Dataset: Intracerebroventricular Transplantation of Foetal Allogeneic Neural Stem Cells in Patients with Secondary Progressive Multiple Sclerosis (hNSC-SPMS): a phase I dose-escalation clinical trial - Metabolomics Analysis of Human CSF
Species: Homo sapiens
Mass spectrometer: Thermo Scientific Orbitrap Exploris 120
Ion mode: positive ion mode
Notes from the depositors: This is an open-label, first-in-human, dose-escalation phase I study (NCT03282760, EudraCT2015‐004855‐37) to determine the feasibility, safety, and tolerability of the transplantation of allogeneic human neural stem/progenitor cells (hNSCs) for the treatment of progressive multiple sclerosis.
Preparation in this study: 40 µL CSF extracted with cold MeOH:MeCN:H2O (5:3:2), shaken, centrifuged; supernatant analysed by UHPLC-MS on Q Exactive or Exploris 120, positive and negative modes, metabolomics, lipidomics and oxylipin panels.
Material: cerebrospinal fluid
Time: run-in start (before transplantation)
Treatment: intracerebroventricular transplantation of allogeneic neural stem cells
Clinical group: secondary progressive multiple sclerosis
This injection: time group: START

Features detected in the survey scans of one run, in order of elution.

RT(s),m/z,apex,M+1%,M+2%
42,220.069,4.7e5,-,-
42,235.079,1.5e5,-,-
42,129.054,1.3e5,-,-
42,137.046,8.1e5,-,-
42,165.055,7.7e5,-,-
42,252.972,7.6e5,-,-
42,276.144,7.6e5,-,-
42,171.113,7.4e5,-,-
42,111.055,7.1e5,-,-
42,157.097,7.0e5,-,-
42,148.982,6.7e5,-,-
42,72.081,6.4e5,-,-
42,158.118,6.3e5,-,-
42,211.069,5.7e5,-,-
42,148.060,5.5e5,-,-
42,143.082,5.2e5,-,-
42,291.070,5.1e5,-,-
42,244.079,5.0e5,-,-
42,417.061,4.5e5,-,-
42,256.093,4.2e5,-,-
42,349.062,4.1e5,-,-
42,245.077,3.7e5,-,-
42,212.103,3.7e5,-,-
42,283.140,3.7e5,-,-
42,257.074,3.6e5,-,-
42,152.047,3.5e5,-,-
42,189.073,3.3e5,-,-
42,314.085,3.3e5,-,-
42,153.041,3.2e5,-,-
42,224.128,3.1e5,-,-
42,262.165,3.1e5,-,-
42,141.018,2.8e5,-,-
42,153.066,2.8e5,-,-
42,194.117,2.8e5,-,-
42,125.071,2.8e5,-,-
42,251.014,2.6e5,-,-
42,274.092,2.6e5,-,-
42,176.128,2.4e5,-,-
42,213.000,2.4e5,-,-
42,102.128,2.3e5,-,-
42,115.050,2.3e5,-,-
42,226.068,2.2e5,-,-
42,233.113,2.1e5,-,-
42,150.998,2.1e5,-,-
42,218.987,2.1e5,-,-
42,161.092,2.1e5,-,-
42,133.050,1.9e5,-,-
42,172.133,1.6e5,-,-
42,461.022,1.5e5,-,-
42,360.101,1.3e5,-,-
42,152.071,1.2e5,-,-
42,277.032,1.2e5,-,-
42,266.075,1.2e5,-,-
42,106.050,1.1e5,-,-
42,186.076,1.1e5,-,-
42,170.118,1.1e5,-,-
42,190.071,9.3e4,-,-
43,232.154,5.6e5,-,-
43,148.043,2.9e5,-,-
43,102.055,2.3e5,-,-
43,146.081,1.7e5,-,-
43,175.048,1.6e5,-,-
43,387.004,1.6e5,-,-
43,128.071,1.5e5,-,-
43,374.117,1.4e5,-,-
43,113.035,1.3e5,-,-
43,165.013,1.2e5,-,-
43,176.066,1.1e5,-,-
43,330.163,1.1e5,-,-
43,143.034,9.8e4,-,-
43,168.065,8.9e4,-,-
43,76.039,7.1e4,-,-
43,135.003,7.7e5,-,-
43,250.038,6.4e5,-,-
43,242.982,2.4e5,-,-
43,94.065,2.1e5,-,-
43,272.020,1.8e5,-,-
43,405.239,1.4e5,-,-
43,231.084,1.2e5,-,-
43,285.242,1.2e5,-,-
43,185.032,9.8e4,-,-
43,294.002,9.6e4,-,-
43,561.128,7.2e4,-,-
43,132.987,4.9e5,-,-
43,140.068,4.9e5,-,-
43,84.045,4.9e5,-,-
43,127.039,4.2e5,-,-
43,168.063,1.4e5,-,-
43,263.016,1.3e5,-,-
43,151.035,1.3e5,-,-
43,373.025,1.1e5,-,-
43,233.982,8.9e4,-,-
43,190.946,8.1e4,-,-
43,266.849,5.7e4,-,-
43,210.050,1.6e5,-,-
43,310.876,8.1e4,-,-
43,308.879,7.9e4,-,-
43,552.802,6.8e4,-,-
43,376.732,6.0e4,-,-
43,199.180,5.4e4,-,-
43,233.079,5.3e4,-,-
44,430.697,1.1e5,-,-
44,434.691,6.0e4,-,-
44,171.149,1.8e5,-,-
44,265.998,1.3e5,-,-
44,247.115,1.2e5,-,-
44,256.264,1.2e5,-,-
44,575.105,6.4e4,-,-
44,405.107,6.1e4,-,-
44,170.970,5.7e4,-,-
44,490.652,5.6e4,-,-
44,272.795,5.3e4,-,-
44,267.995,5.2e4,-,-
44,477.146,2.9e5,36,-
44,441.189,7.6e4,-,-
44,230.021,7.3e4,-,-
44,240.181,6.1e4,-,-
45,239.149,3.2e5,11,-
45,185.128,9.3e4,-,-
45,188.071,8.3e4,-,-
45,582.208,5.8e4,-,-
46,205.097,9.8e4,-,-
46,147.003,1.3e5,-,-
46,488.655,4.9e4,-,-
46,204.961,6.3e4,-,-
47,174.953,1.1e5,-,-
47,167.013,5.0e4,-,-
47,236.998,8.1e5,7,-
47,258.980,3.4e5,6,-
48,316.939,1.4e5,-,-
48,99.013,5.1e4,-,-
48,172.956,3.6e5,5,30
48,203.975,6.0e4,-,-
48,149.940,5.8e4,-,-
48,125.986,7.9e4,-,-
48,131.930,6.5e4,-,-
49,94.045,2.2e5,-,-
49,175.955,6.0e4,-,-
49,105.520,5.5e4,-,-
50,73.532,1.6e5,-,-
50,143.040,5.5e4,-,-
50,182.029,5.1e4,-,-
50,82.537,7.4e5,-,-
50,158.998,6.4e4,-,-
50,127.979,5.4e4,-,-
50,177.008,4.9e4,-,-
50,134.039,4.9e4,-,-
50,83.536,9.2e4,-,-
50,90.008,6.1e4,-,-
50,186.009,5.7e4,-,-
51,106.520,6.3e4,-,-
51,162.993,6.0e4,-,-
52,177.039,1.4e5,-,-
52,214.004,8.8e4,-,-
52,170.982,1.2e5,-,-
52,99.014,1.1e5,-,-
52,191.983,5.0e4,-,-
52,190.988,2.1e5,-,-
52,142.966,1.1e5,-,-
52,149.956,6.7e4,-,-
52,164.920,5.2e4,-,-
53,126.972,1.6e5,-,-
53,185.983,1.1e5,-,-
53,303.884,6.4e4,-,-
53,204.123,5.5e5,8,-
53,135.003,1.2e5,-,-
53,189.087,5.7e4,-,-
53,144.957,5.6e4,-,-
54,141.959,3.5e5,-,-
54,137.988,1.6e5,-,-
54,211.069,8.0e4,-,-
54,115.050,8.0e4,-,-
54,217.003,7.4e4,-,-
54,140.987,2.8e5,-,-
54,230.982,2.2e5,18,-
54,389.112,1.4e5,-,-
54,186.993,9.5e4,-,-
54,245.027,4.9e4,-,-
54,233.982,5.6e5,8,-
54,148.043,4.1e5,-,-
54,133.032,1.9e5,-,-
54,166.072,1.8e5,-,-
54,283.140,6.2e4,-,-
54,284.134,5.9e4,-,-
54,146.027,5.4e4,-,-
54,451.007,5.2e4,-,-
54,407.043,9.3e5,-,-
54,166.053,9.0e5,-,-
54,230.990,7.5e5,-,-
54,159.028,7.2e5,-,-
54,175.024,6.1e5,11,-
54,147.029,6.0e5,-,-
54,440.981,5.3e5,-,-
54,212.008,4.8e5,-,-
54,193.034,4.5e5,-,-
54,409.019,3.4e5,-,-
54,262.129,3.2e5,-,-
54,429.025,3.2e5,-,-
54,247.129,3.2e5,-,-
54,157.013,3.1e5,-,-
